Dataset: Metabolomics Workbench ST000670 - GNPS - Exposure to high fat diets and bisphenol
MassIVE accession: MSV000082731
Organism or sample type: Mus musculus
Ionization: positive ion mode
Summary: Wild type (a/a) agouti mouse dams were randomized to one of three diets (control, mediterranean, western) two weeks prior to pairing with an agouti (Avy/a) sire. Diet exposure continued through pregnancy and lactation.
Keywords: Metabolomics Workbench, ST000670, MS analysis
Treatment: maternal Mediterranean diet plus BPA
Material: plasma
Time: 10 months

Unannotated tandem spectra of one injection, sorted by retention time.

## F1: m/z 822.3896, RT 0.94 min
184.0726 (2), 407.1313 (5), 407.1815 (37), 408.1540 (2), 408.1852 (47), 415.2143 (3), 423.1566 (5), 424.1562 (4), 424.1714 (2), 437.1924 (53), 438.1957 (47), 453.1682 (25), 454.1740 (27), 537.1147 (3), 557.1602 (21), 610.1386 (21), 616.1754 (80), 616.4482 (2), 642.1347 (6), 660.1375 (2), 672.1423 (100), 676.2324 (6), 713.1907 (2), 714.1508 (69), 714.4280 (5), 822.3909 (26)

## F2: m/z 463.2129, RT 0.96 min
59.0620 (26), 119.0845 (6), 120.0874 (4), 121.0919 (1), 133.0637 (1), 135.0812 (2), 136.0835 (2), 137.0878 (1), 163.1122 (1), 163.1485 (1), 202.9614 (1), 220.9758 (3), 283.1487 (2), 317.1314 (2), 321.2422 (2), 329.1895 (2), 330.1146 (2), 333.0973 (1), 359.1989 (1), 381.1035 (4), 402.8935 (2), 403.1386 (1), 403.1535 (1), 410.3134 (2), 417.2222 (1), 418.2181 (15), 421.1741 (2), 422.1789 (22), 428.3409 (1), 433.1853 (1), 446.1149 (2), 446.2048 (1), 446.2266 (6), 446.2905 (4), 446.3271 (5), 463.2115 (100)

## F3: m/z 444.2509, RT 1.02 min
59.0621 (4), 119.0852 (35), 133.0660 (4), 135.0799 (3), 175.0595 (4), 207.1696 (2), 223.1701 (3), 235.1628 (4), 251.1281 (2), 264.1334 (3), 265.1346 (6), 267.1553 (4), 279.1194 (5), 291.1983 (2), 307.1908 (2), 319.2648 (4), 341.2833 (4), 343.1324 (24), 365.2811 (3), 373.3003 (3), 383.2940 (17), 383.3336 (2), 391.2842 (2), 399.2032 (35), 399.2503 (2), 401.3072 (15), 409.2291 (2), 419.1810 (4), 419.3131 (28), 421.1959 (22), 427.2138 (21), 436.1618 (23), 436.2687 (5), 436.3396 (20), 436.3605 (3), 444.2549 (100)

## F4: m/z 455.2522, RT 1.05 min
59.0621 (100), 88.1096 (4), 119.0834 (15), 131.0867 (5), 133.0826 (7), 135.0829 (7), 210.0896 (6), 261.1088 (11), 277.2145 (2), 293.0276 (7), 295.2327 (8), 313.1378 (8), 327.0756 (13), 341.0899 (13), 358.1986 (15), 358.2231 (3), 395.1393 (9), 405.1503 (3), 433.1774 (95), 433.2071 (12), 439.1512 (15), 439.1982 (80), 450.1611 (3), 450.2127 (43), 450.2868 (37), 450.3378 (25), 455.2519 (95)

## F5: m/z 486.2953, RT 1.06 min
88.1122 (2), 184.0722 (27), 285.2395 (2), 415.2095 (8), 450.2990 (10), 460.2690 (14), 468.3077 (100), 469.2581 (3)

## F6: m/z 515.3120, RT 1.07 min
59.0630 (18), 101.1081 (3), 119.0849 (4), 135.0802 (3), 161.1329 (5), 245.1187 (3), 261.1123 (11), 263.1276 (8), 305.1771 (4), 397.2021 (2), 415.2091 (2), 439.2475 (13), 456.2198 (3), 457.2553 (22), 457.2875 (4), 468.2906 (3), 468.3097 (8), 486.2926 (3), 498.2474 (5), 502.2173 (4), 502.3167 (100), 502.3835 (3), 515.3130 (94)

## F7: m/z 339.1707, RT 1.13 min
129.0714 (2), 177.0054 (4), 195.0163 (3), 216.9983 (3), 227.0473 (10), 237.0262 (5), 241.0321 (2), 245.0777 (8), 256.2632 (4), 274.2749 (100), 283.1071 (8), 301.1402 (59), 301.1979 (3), 339.1722 (6)

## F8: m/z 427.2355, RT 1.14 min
133.0648 (2), 135.0799 (5), 136.0808 (2), 143.0834 (2), 199.1121 (2), 207.1012 (7), 208.1064 (6), 263.1283 (8), 264.1309 (8), 339.2578 (4), 397.0667 (2), 397.2008 (23), 398.2048 (45), 398.3259 (100), 427.2295 (2)

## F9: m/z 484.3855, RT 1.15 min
88.1146 (3), 89.0621 (5), 133.0620 (2), 133.0859 (13), 135.0786 (5), 171.1165 (3), 177.1097 (3), 199.1075 (2), 207.1023 (6), 229.2135 (3), 239.1671 (2), 263.1275 (32), 264.1290 (3), 327.1990 (12), 397.1674 (2), 397.2012 (100), 398.2023 (17), 398.3280 (36), 423.3352 (2), 431.3585 (2), 442.2562 (23), 442.3545 (17), 467.3622 (26), 484.3858 (60)

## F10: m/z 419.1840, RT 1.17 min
149.0229 (6), 264.2397 (26), 292.9888 (20), 300.2599 (21), 300.2793 (3), 317.1136 (32), 317.1571 (12), 419.1845 (100)

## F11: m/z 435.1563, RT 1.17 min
264.2404 (4), 299.2720 (8), 300.2569 (9), 317.1178 (27), 419.1874 (71), 419.2483 (2), 419.3090 (7), 435.1573 (100)

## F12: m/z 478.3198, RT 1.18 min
95.0848 (1), 133.0879 (2), 177.1100 (1), 177.1222 (1), 184.0723 (1), 198.9864 (1), 229.2168 (2), 283.1704 (1), 283.1787 (5), 283.1976 (3), 306.2801 (2), 337.2722 (16), 390.2147 (2), 419.1837 (9), 423.3313 (17), 434.2557 (1), 435.1531 (14), 440.2496 (1), 440.3365 (4), 440.3572 (17), 443.3303 (2), 449.2936 (1), 478.3193 (100)
